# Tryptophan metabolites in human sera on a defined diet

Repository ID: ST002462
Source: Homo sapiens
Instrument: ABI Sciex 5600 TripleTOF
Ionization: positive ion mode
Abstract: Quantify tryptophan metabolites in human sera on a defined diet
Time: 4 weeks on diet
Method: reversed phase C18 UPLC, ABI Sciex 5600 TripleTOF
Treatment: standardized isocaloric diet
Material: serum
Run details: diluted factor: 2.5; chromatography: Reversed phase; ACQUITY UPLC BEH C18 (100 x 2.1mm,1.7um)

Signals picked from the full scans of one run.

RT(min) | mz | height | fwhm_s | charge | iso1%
11.88 | 185.136 | 5.7e2 | 11 | - | -
11.88 | 141.972 | 4.7e2 | 23 | - | -
11.88 | 100.964 | 4.4e2 | 41 | - | -
11.88 | 179.125 | 2.3e2 | 28 | - | -
11.88 | 126.067 | 9.8e1 | 32 | - | -
11.92 | 369.233 | 7.6e2 | 23 | - | -
11.92 | 373.314 | 5.1e2 | 14 | - | -
11.92 | 333.204 | 4.6e2 | 7 | - | -
11.92 | 459.314 | 3.7e2 | 14 | - | -
11.92 | 223.087 | 2.7e2 | 16 | - | -
11.92 | 439.286 | 1.8e2 | 21 | - | -
11.92 | 139.124 | 1.7e2 | 30 | - | -
11.92 | 413.262 | 1.7e2 | 16 | - | -
11.92 | 215.150 | 1.6e2 | 30 | - | -
11.92 | 219.159 | 1.4e2 | 14 | - | -
11.92 | 329.197 | 1.1e2 | 30 | - | -
11.96 | 365.238 | 3.8e2 | 11 | - | -
11.96 | 423.249 | 3.6e2 | 16 | - | -
11.96 | 379.295 | 2.1e2 | 16 | - | -
11.96 | 321.205 | 1.5e2 | 28 | - | -
11.96 | 249.175 | 1.3e2 | 25 | - | -
11.96 | 188.075 | 1.1e2 | 76 | - | -
12.00 | 277.173 | 7.7e2 | 9 | - | -
12.00 | 255.187 | 7.6e2 | 12 | - | -
12.00 | 262.207 | 2.0e2 | 14 | - | -
12.00 | 341.198 | 9.8e1 | 16 | - | -
12.04 | 358.338 | 5.4e2 | 16 | - | -
12.04 | 450.321 | 3.1e2 | 9 | - | -
12.04 | 296.293 | 2.8e2 | 48 | - | -
12.04 | 462.389 | 2.1e2 | 9 | - | -
12.04 | 263.194 | 1.2e2 | 21 | - | -
12.04 | 307.186 | 1.1e2 | 23 | - | -
12.04 | 239.096 | 8.7e1 | 9 | - | -
12.08 | 338.233 | 7.1e2 | 18 | - | -
12.08 | 225.173 | 5.3e2 | 9 | - | -
12.08 | 475.257 | 3.5e2 | 23 | - | -
12.08 | 337.239 | 2.5e2 | 12 | - | -
12.08 | 341.281 | 2.3e2 | 28 | - | -
12.08 | 247.159 | 2.0e2 | 16 | - | -
12.08 | 471.258 | 1.9e2 | 14 | - | -
12.08 | 308.253 | 1.8e2 | 23 | - | -
12.08 | 419.364 | 1.6e2 | 21 | - | -
12.08 | 223.157 | 1.6e2 | 57 | - | -
12.08 | 369.320 | 1.3e2 | 16 | - | -
12.08 | 210.133 | 1.3e2 | 14 | - | -
12.08 | 163.128 | 9.7e1 | 21 | - | -
12.08 | 149.147 | 6.3e1 | 18 | - | -
12.11 | 441.302 | 6.7e2 | 11 | - | -
12.11 | 481.300 | 6.0e2 | 7 | - | -
12.11 | 339.219 | 3.8e2 | 9 | - | -
12.11 | 341.134 | 3.0e2 | 76 | - | -
12.11 | 193.142 | 2.6e2 | 9 | - | -
12.11 | 121.112 | 2.6e2 | 21 | - | -
12.11 | 315.170 | 2.4e2 | 14 | - | -
12.11 | 423.290 | 2.4e2 | 9 | - | -
12.11 | 241.135 | 1.5e2 | 57 | - | -
12.11 | 267.150 | 1.4e2 | 30 | - | -
12.11 | 323.184 | 1.2e2 | 18 | - | -
12.11 | 258.127 | 1.2e2 | 14 | - | -
12.11 | 302.179 | 1.0e2 | 14 | - | -
12.15 | 275.217 | 3.8e2 | 9 | - | -
12.19 | 392.330 | 7.6e2 | 14 | - | -
12.19 | 260.197 | 4.1e2 | 9 | - | -
12.19 | 303.240 | 3.3e2 | 9 | - | -
12.19 | 401.310 | 1.8e2 | 16 | - | -
12.19 | 355.153 | 1.7e2 | 51 | - | -
12.19 | 324.219 | 1.6e2 | 25 | - | -
12.19 | 79.027 | 1.2e2 | 14 | - | -
12.19 | 221.139 | 1.1e2 | 30 | - | -
12.19 | 378.286 | 9.8e1 | 18 | - | -
12.23 | 191.126 | 3.5e2 | 9 | - | -
12.23 | 241.205 | 1.5e2 | 9 | - | -
12.23 | 328.286 | 1.5e2 | 30 | - | -
12.27 | 149.037 | 7.7e2 | 11 | - | -
12.27 | 467.283 | 4.0e2 | 12 | - | -
12.27 | 121.112 | 3.7e2 | 9 | - | -
12.27 | 359.280 | 2.8e2 | 21 | - | -
12.27 | 397.232 | 2.6e2 | 14 | - | -
12.27 | 374.315 | 2.0e2 | 14 | - | -
12.27 | 167.124 | 2.0e2 | 53 | - | -
12.27 | 213.134 | 1.9e2 | 74 | - | -
12.27 | 463.389 | 1.5e2 | 21 | - | -
12.31 | 415.283 | 6.7e2 | 12 | - | -
12.31 | 217.129 | 4.9e2 | 18 | - | -
12.31 | 395.373 | 4.5e2 | 21 | - | -
12.31 | 487.350 | 3.3e2 | 7 | - | -
12.31 | 239.116 | 2.9e2 | 32 | - | -
12.31 | 205.108 | 2.8e2 | 126 | - | -
12.31 | 300.179 | 2.8e2 | 32 | - | -
12.31 | 491.379 | 2.7e2 | 16 | - | -
12.31 | 418.302 | 2.5e2 | 16 | - | -
12.31 | 263.191 | 2.3e2 | 64 | - | -
12.31 | 222.173 | 2.3e2 | 30 | - | -
12.31 | 380.289 | 2.2e2 | 21 | - | -
12.31 | 301.177 | 2.2e2 | 21 | - | -
12.31 | 442.392 | 2.1e2 | 14 | - | -
12.31 | 295.187 | 2.0e2 | 136 | - | -
12.31 | 336.169 | 2.0e2 | 62 | - | -
12.31 | 275.194 | 1.9e2 | 37 | - | -
12.31 | 293.170 | 1.8e2 | 57 | - | -
